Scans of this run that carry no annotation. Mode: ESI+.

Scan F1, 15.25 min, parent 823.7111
522.456 2
523.470 28
524.474 44
549.487 53
550.490 100
551.503 13
552.506 26
577.518 16
578.519 44
806.735 2

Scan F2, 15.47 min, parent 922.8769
88.113 19
575.497 2
577.518 2
599.504 1
601.520 2
623.501 2
625.519 2
627.529 1
649.509 1
905.749 2
922.873 100

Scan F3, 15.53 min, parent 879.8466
552.505 3
577.517 50
578.521 94
579.530 53
580.535 85
597.483 4
599.497 3
604.536 4
605.547 50
606.552 100
623.498 4
862.789 3

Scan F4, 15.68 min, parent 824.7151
523.470 11
551.502 100
579.533 9

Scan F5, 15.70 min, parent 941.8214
59.063 4
88.114 1
301.196 1
552.513 1
577.536 1
619.516 1
856.739 11
859.764 4
859.817 1
881.644 1
881.694 1
881.754 1
881.766 2
883.768 4
897.745 3
924.792 1
938.696 1
941.823 100

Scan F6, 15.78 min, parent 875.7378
263.236 2
575.502 55
576.505 100
577.517 38
578.520 70
601.516 39
602.521 86
603.533 8
604.537 16
840.744 2
858.760 16

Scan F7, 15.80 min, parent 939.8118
59.064 2
578.520 1
617.495 1
617.526 2
657.576 1
854.724 8
856.748 1
857.752 20
879.631 1
879.682 1
879.720 1
879.733 1
879.751 3
879.777 1
881.751 14
895.737 2
939.821 100

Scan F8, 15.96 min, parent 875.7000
263.236 2
575.502 56
576.506 100
577.518 40
578.521 67
601.517 42
602.521 86
603.535 9
604.537 16
840.752 3
858.762 16
875.706 12

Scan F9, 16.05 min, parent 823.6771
522.461 3
523.471 33
524.475 49
549.487 57
550.490 100
551.503 15
552.507 23
577.518 23
578.521 47
806.734 2
823.676 31

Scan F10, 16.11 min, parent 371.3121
59.064 78
88.114 92
101.060 15
102.126 19
111.047 12
129.054 29
241.179 12
371.314 100

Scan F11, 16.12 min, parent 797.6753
523.471 52
524.475 100
551.502 20
552.506 44

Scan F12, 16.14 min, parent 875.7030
263.237 2
575.501 55
576.504 100
577.516 40
578.520 66
601.517 42
602.520 88
603.534 8
604.536 16
840.750 3
858.759 16
875.702 13

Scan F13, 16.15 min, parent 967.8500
88.112 3
327.234 2
601.529 4
617.489 2
625.517 3
827.714 4
882.756 100
885.778 28
906.698 3
907.661 3
907.697 12
907.742 14
907.781 5
909.782 20
923.753 5
931.724 3
950.633 3
967.840 85

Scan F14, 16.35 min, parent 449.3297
59.063 100
88.112 12
196.144 7
198.896 3
236.136 7
237.095 7
265.196 12
284.964 12
306.207 12
329.069 13
354.928 13
361.017 9
366.187 23
366.233 14
366.252 9
381.294 9
387.005 14
388.989 35
389.042 9
389.196 5
405.106 10
431.076 20
432.224 15

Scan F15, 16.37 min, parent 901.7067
599.503 2
600.504 5
601.517 57
602.522 100
603.533 30
604.536 51
866.769 2
884.777 19

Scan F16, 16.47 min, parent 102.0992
57.073 3
58.069 83
60.048 100
60.084 52
72.083 16
74.099 60

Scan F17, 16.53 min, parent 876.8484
575.502 10
576.505 6
577.517 100
578.519 5
579.529 9
602.521 5
603.533 68
605.546 3
859.770 4

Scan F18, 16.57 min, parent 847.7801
263.236 3
547.471 38
548.474 68
549.486 54
550.489 100
551.503 3
552.504 5
573.486 36
574.489 78
575.501 44
576.505 92
578.521 3
601.517 18
602.521 43
603.536 3
604.538 7
812.717 3
830.729 21

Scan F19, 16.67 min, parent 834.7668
263.236 2
521.453 4
535.470 80
537.486 84
547.474 19
549.484 38
551.496 4
561.485 98
563.503 63
575.501 100
576.506 3
577.515 29
578.517 7
589.515 24
591.528 6
603.527 6
817.725 4

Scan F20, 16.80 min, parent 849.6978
548.473 2
549.487 35
550.490 62
551.502 16
552.505 26
575.503 49
576.505 100
577.518 18
578.522 33
603.534 7
604.537 15
832.746 4
849.694 22

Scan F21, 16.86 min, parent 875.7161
263.236 2
575.502 58
576.505 100
577.518 40
578.521 68
601.515 46
602.520 87
603.533 9
604.537 17
840.748 2
858.760 17
875.705 14

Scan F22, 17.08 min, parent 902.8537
601.517 14
602.521 6
603.533 100
604.536 3
605.546 13
629.548 2
885.786 6

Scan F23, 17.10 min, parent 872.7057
263.235 3
573.486 36
575.502 100
577.517 10
599.500 57
601.517 28
837.726 2
855.743 27

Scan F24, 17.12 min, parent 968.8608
88.114 7
133.976 1
551.503 2
575.501 2
597.497 1
599.491 2
599.538 1
601.508 3
603.508 1
604.541 2
626.517 1
796.722 1
801.711 3
825.707 1
881.762 1
882.756 2
883.767 44
886.785 10
908.690 8
908.741 4
908.784 3
909.669 1
909.708 2
910.787 11
924.745 2
932.728 1
968.859 100

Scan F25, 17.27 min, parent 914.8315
59.064 8
88.115 5
573.477 4
576.517 2
589.517 4
591.509 4
599.516 2
601.519 26
603.537 6
609.857 3
614.515 3
615.533 25
617.551 23
629.565 2
829.722 100
832.722 4
832.755 3
854.730 5
856.746 15
870.704 3
870.734 8
879.749 5
897.764 5
897.820 3

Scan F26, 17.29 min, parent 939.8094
59.064 2
301.214 1
327.228 1
576.489 1
579.535 1
591.489 1
597.502 1
598.491 1
599.500 1
601.517 1
616.510 1
617.509 2
619.510 1
638.592 1
639.475 1
854.673 1
854.731 15
857.755 24
879.647 1
879.734 11
881.754 22
881.948 1
895.731 4
903.679 1
921.760 1
939.815 100

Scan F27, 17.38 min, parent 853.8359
551.502 30
552.505 55
553.510 3
554.510 2
578.520 3
579.532 49
580.536 100
597.484 3
608.567 3

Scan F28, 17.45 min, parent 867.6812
59.065 5
88.113 34
89.116 5
551.513 9
552.508 12
565.513 46
566.522 81
575.495 5
579.531 81
580.537 100
593.523 6
593.546 46
594.513 7
594.553 76
607.589 4
608.572 5
864.922 9

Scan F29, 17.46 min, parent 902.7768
601.516 14
602.522 6
603.533 100
604.537 4
605.547 14
885.787 6

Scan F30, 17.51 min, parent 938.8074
59.063 1
88.114 1
523.477 2
524.483 2
589.474 2
615.493 2
616.482 1
616.513 1
636.604 2
665.619 3
853.720 45
855.728 2
856.742 33
878.573 1
878.619 1
878.681 10
878.728 4
880.745 24
894.689 3
894.732 2
921.681 1
938.813 100

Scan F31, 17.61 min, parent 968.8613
88.113 9
551.508 1
883.766 53
886.771 8
908.697 4
908.742 3
908.782 3
910.789 6
968.858 100

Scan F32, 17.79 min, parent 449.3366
59.064 42
84.082 2
279.035 4
343.009 2
361.027 3
389.046 3
405.013 8
449.338 100

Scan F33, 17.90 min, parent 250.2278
124.088 55
164.922 5
165.124 8
166.135 76
208.179 77
233.091 9
250.226 100

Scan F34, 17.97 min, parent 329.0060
80.978 5
98.985 100
128.959 12
162.933 7
174.990 51
176.986 25
250.997 20
252.998 47
329.005 89

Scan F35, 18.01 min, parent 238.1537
69.048 9
84.085 29
88.113 46
136.921 84
137.073 8
152.928 4
154.060 9
177.947 12
196.102 44
196.917 9
196.982 19
220.147 21
221.135 5
238.157 100

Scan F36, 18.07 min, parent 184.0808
82.997 27
83.004 7
83.018 23
101.010 52
101.105 37
124.025 100
143.029 18
143.052 53
184.080 17

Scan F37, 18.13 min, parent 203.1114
82.999 100
98.980 5
101.009 74
128.953 10
142.034 3
143.020 19
143.056 96
144.037 5
161.067 17
162.008 15
186.118 9
203.110 95

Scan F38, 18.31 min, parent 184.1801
56.966 6
72.048 9
77.042 5
83.000 100
84.080 2
84.086 5
101.010 65
101.108 49
101.950 3
119.019 3
124.024 63
128.122 9
142.036 16
142.092 28
143.054 75
143.064 11
184.183 94

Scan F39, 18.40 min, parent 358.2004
91.058 2
98.978 3
152.062 4
167.087 2
214.951 3
228.095 2
229.039 6
247.052 3
256.963 54
256.994 2
265.065 4
274.973 3
297.989 3
298.952 2
341.094 100
358.199 12

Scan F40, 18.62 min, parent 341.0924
98.978 2
152.061 10
152.913 2
158.908 4
158.995 2
165.068 6
182.071 2
194.927 3
210.867 2
214.963 2
218.957 4
220.947 4
228.094 10
229.039 5
236.921 5
236.934 3
236.986 4
237.041 2
243.118 3
252.870 10
280.921 11
280.958 5
280.975 3
296.877 2
296.889 5
296.954 13
304.935 6
341.093 100

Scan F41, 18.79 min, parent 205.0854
98.973 10
112.920 31
118.943 21
145.011 65
145.049 53
145.070 83
160.953 100
163.969 25
164.001 50
169.967 26
170.122 13
187.108 54

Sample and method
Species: Homo sapiens
This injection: material: white adipose tissue; treatment: vehicle control (untreated); method: positive ion mode
Project: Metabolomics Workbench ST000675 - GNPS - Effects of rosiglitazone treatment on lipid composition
